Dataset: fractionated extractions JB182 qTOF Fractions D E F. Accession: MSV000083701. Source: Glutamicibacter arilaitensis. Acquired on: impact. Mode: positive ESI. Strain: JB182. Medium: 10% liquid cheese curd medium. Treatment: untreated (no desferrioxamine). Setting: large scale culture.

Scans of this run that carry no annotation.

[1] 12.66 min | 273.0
(272.6,467); (269.1,98); (261.0,68); (258.8,61); (257.2,196); (255.1,999); (253.2,284); (252.0,68); (250.8,84); (246.1,177); (242.0,56); (240.1,194); (239.0,43); (235.2,252); (229.1,349); (226.0,92); (224.0,111); (216.0,113); (212.1,94); (211.2,101); (202.9,125)

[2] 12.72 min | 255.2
(253.0,117); (242.1,169); (238.0,267); (237.2,361); (236.1,752); (235.1,999); (225.9,60); (225.0,454); (223.0,113); (221.0,500); (218.9,109); (217.1,612); (212.0,61); (211.1,127); (209.1,214); (207.1,157)

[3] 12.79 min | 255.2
(243.1,101); (242.0,52); (239.9,58); (237.1,238); (236.2,278); (235.1,999); (230.9,51); (228.0,144); (226.0,54); (225.0,690); (223.0,249); (221.0,115); (219.3,118); (217.1,540); (212.1,95); (211.2,60); (208.9,134); (208.1,43); (207.0,127)

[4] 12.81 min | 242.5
(240.9,239); (231.0,145); (229.9,218); (228.9,135); (228.4,141); (227.2,488); (225.0,999); (224.1,148); (222.9,946); (221.7,181); (218.7,96); (216.0,399); (214.9,66); (213.1,431); (212.2,224); (211.1,98); (205.2,394); (203.9,58); (201.0,211)

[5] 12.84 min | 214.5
(212.8,774); (210.8,999); (204.1,484); (200.9,840)

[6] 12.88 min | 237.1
(225.0,76); (220.1,92); (219.3,57); (219.0,219); (217.1,314); (210.0,60); (209.1,999); (207.2,243); (201.2,131); (200.8,250)

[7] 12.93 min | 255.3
(251.4,113); (238.1,219); (237.1,999); (236.2,157); (235.1,609); (226.0,108); (225.1,90); (223.9,47); (221.0,194); (219.2,63); (217.2,54); (216.9,124); (211.1,273); (210.1,78); (208.8,274); (208.0,95); (207.1,194); (204.2,102); (200.0,62)

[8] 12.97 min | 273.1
(273.2,111); (271.2,457); (266.4,115); (259.8,138); (257.9,177); (257.3,528); (256.2,314); (255.1,999); (254.3,967); (253.2,799); (249.6,231); (245.2,130); (242.9,54); (240.9,54); (240.6,347); (239.7,70); (229.2,565); (219.1,409); (217.0,779); (215.9,70); (212.1,81); (201.2,103)

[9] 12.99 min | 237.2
(235.1,68); (223.9,176); (223.0,51); (219.9,118); (219.0,672); (218.1,145); (217.1,402); (209.9,100); (209.1,999); (207.0,433); (201.1,221); (200.1,85)

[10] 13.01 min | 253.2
(253.0,685); (251.4,119); (241.5,97); (240.9,286); (236.9,94); (236.2,628); (235.0,999); (233.9,226); (233.1,833); (225.0,150); (224.1,323); (222.9,277); (221.1,616); (218.0,195); (217.2,236); (216.0,42); (211.8,131); (211.0,365); (209.1,183); (208.0,52); (207.4,190); (206.0,78)

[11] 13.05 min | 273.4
(270.8,90); (267.0,174); (263.1,137); (260.0,117); (257.8,76); (256.8,196); (255.2,999); (254.0,104); (253.6,134); (253.0,957); (251.1,117); (245.2,59); (239.0,101); (235.3,188); (230.1,199); (228.1,179); (219.1,172); (216.0,99); (215.0,90); (213.0,155); (212.1,184); (208.3,197)

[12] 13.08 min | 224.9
(215.1,133); (212.8,148); (209.0,235); (207.1,999); (205.1,856)

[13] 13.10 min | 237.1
(219.0,166); (217.0,585); (210.0,79); (209.1,999); (208.0,116); (207.1,255); (205.8,59); (201.0,225)

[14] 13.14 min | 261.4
(261.6,41); (259.0,78); (249.9,212); (247.9,203); (247.0,371); (245.1,104); (244.1,154); (243.1,999); (242.2,266); (233.1,96); (231.1,56); (230.1,61); (224.9,81); (217.1,117); (214.9,646); (213.1,206); (207.1,288); (204.0,175); (203.0,528); (202.2,159); (201.0,255)

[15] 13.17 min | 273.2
(259.4,149); (258.0,420); (257.2,271); (255.2,734); (254.0,304); (253.3,479); (247.9,443); (246.0,153); (244.2,445); (243.0,251); (239.1,268); (238.1,110); (237.0,344); (236.0,358); (235.1,283); (231.0,613); (229.7,999); (224.9,283); (217.1,497); (215.0,310); (209.0,114); (206.0,200)

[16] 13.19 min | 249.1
(248.8,50); (247.1,77); (237.2,47); (233.1,155); (231.7,54); (231.1,999); (230.0,241); (229.0,967); (222.1,67); (221.1,81); (213.1,154); (211.0,50); (204.9,142); (203.1,50); (201.2,55)

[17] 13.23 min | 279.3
(261.2,132); (259.2,299); (223.0,48); (221.0,79); (220.0,101); (219.0,999); (210.2,94); (209.2,44); (205.1,58); (201.0,265)

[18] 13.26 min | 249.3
(247.2,68); (232.9,67); (232.2,120); (231.3,95); (231.1,999); (230.0,127); (229.1,134); (213.2,242); (210.9,136); (205.1,74); (203.2,73); (201.1,61)

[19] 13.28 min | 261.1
(261.1,58); (248.1,111); (247.1,543); (246.1,55); (245.2,500); (243.0,999); (241.1,735); (237.9,44); (233.2,235); (231.1,501); (230.0,64); (226.1,454); (223.0,305); (219.3,171); (217.8,53); (217.1,268); (214.9,106); (213.0,158); (207.0,164); (203.1,114)

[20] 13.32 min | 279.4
(276.9,80); (276.2,60); (268.1,118); (261.0,154); (259.2,300); (258.1,83); (245.3,60); (242.9,50); (241.2,56); (235.4,76); (231.8,83); (231.0,91); (222.2,55); (221.0,51); (220.2,60); (219.0,999); (217.2,102); (207.0,47); (201.0,235)

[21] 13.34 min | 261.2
(261.0,54); (246.9,196); (244.9,49); (244.2,352); (243.7,355); (243.0,950); (242.1,999); (241.0,904); (233.0,221); (231.1,85); (226.1,230); (220.0,214); (216.9,131); (213.9,168); (213.1,598); (212.0,264); (206.0,184); (203.0,155); (201.3,343)

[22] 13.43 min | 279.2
(261.1,202); (259.8,40); (259.1,371); (241.0,126); (235.1,100); (234.1,83); (231.2,85); (221.0,65); (219.1,999); (203.0,187); (201.0,193)

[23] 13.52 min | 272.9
(255.0,999); (254.0,639); (253.1,382); (245.1,67); (243.2,443); (241.4,54); (239.0,77); (229.0,54); (227.0,111); (222.0,46); (213.3,332); (212.0,54); (211.1,144); (203.1,128)

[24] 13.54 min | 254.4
(245.2,49); (241.1,133); (238.2,84); (237.1,640); (236.2,272); (235.0,999); (234.0,221); (225.1,79); (224.3,101); (221.2,89); (220.1,205); (219.4,116); (218.2,62); (217.1,357); (212.3,49); (210.9,108); (209.5,89); (208.9,106); (207.1,109)

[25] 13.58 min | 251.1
(240.2,98); (237.1,50); (233.9,77); (233.1,931); (232.1,271); (231.1,999); (224.0,50); (222.9,188); (215.1,333); (213.0,133); (209.1,414); (204.2,42)

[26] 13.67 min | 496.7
(479.4,195); (478.7,125); (478.3,999)

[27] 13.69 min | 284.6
(271.2,99); (270.0,83); (268.1,173); (267.1,487); (266.1,97); (265.1,999); (257.0,187); (251.1,251); (249.1,151); (248.2,326); (247.2,280); (241.3,52); (240.1,385); (229.1,195); (223.1,200); (210.0,57); (202.9,132); (202.0,60)

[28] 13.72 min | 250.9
(235.9,77); (233.3,57); (232.2,241); (231.1,999); (223.1,81); (221.9,141); (221.1,93); (214.9,91); (213.1,142); (203.8,57); (202.9,122); (201.3,76)

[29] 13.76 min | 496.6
(479.3,326); (478.7,119); (478.3,999); (419.4,54)

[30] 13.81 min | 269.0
(267.1,82); (258.1,171); (251.3,267); (250.1,122); (249.0,209); (240.8,51); (238.2,172); (237.1,999); (235.1,45); (233.1,71); (231.3,97); (227.2,53); (211.1,114); (210.1,47); (209.1,253); (203.1,103)
